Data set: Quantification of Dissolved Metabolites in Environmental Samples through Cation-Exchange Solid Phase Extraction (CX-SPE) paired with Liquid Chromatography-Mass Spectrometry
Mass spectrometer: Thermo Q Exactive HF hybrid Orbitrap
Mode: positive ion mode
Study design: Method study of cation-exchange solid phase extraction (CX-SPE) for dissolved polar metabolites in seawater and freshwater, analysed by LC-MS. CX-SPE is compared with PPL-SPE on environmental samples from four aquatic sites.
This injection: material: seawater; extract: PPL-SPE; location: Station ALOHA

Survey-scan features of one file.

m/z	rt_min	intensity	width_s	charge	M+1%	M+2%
351.991	9.24	7.6e4	28	-	-	-
98.985	9.24	3.8e4	48	-	-	-
196.097	9.24	3.3e4	16	-	-	-
325.139	9.24	2.6e4	18	-	-	-
224.100	9.24	2.6e4	73	-	-	-
154.097	9.24	2.2e4	5	-	-	-
100.087	9.24	2.2e4	20	-	-	-
181.086	9.24	1.8e4	7	-	-	-
418.171	9.24	1.8e4	8	-	-	-
314.124	9.24	1.7e4	19	-	-	-
196.080	9.24	1.7e4	7	-	-	-
315.158	9.25	4.1e4	32	-	-	-
398.181	9.25	3.3e4	38	-	-	-
266.102	9.25	2.7e4	24	-	-	-
276.098	9.25	2.6e4	5	-	-	-
309.144	9.25	2.6e4	17	-	-	-
229.199	9.25	2.5e4	9	-	-	-
154.086	9.25	2.5e4	62	-	-	-
313.142	9.25	2.5e4	13	-	-	-
318.155	9.25	2.5e4	15	-	-	-
289.176	9.25	2.3e4	44	-	-	-
342.155	9.25	2.3e4	27	-	-	-
135.044	9.25	2.2e4	33	-	-	-
268.118	9.25	2.2e4	19	-	-	-
284.149	9.25	2.0e4	33	-	-	-
251.985	9.25	2.0e4	13	-	-	-
307.129	9.25	1.9e4	11	-	-	-
284.197	9.25	1.7e4	10	-	-	-
407.953	9.27	4.8e4	27	-	-	-
281.113	9.27	3.6e4	22	-	-	-
138.907	9.27	2.4e4	15	-	-	-
300.144	9.27	2.1e4	19	-	-	-
143.118	9.27	2.1e4	16	-	-	-
142.123	9.27	1.8e4	17	-	-	-
302.138	9.27	1.8e4	7	-	-	-
262.129	9.27	1.7e4	9	-	-	-
442.275	9.27	1.7e4	9	-	-	-
174.087	9.29	2.5e4	8	-	-	-
211.866	9.29	2.1e4	11	-	-	-
137.107	9.29	1.8e4	23	-	-	-
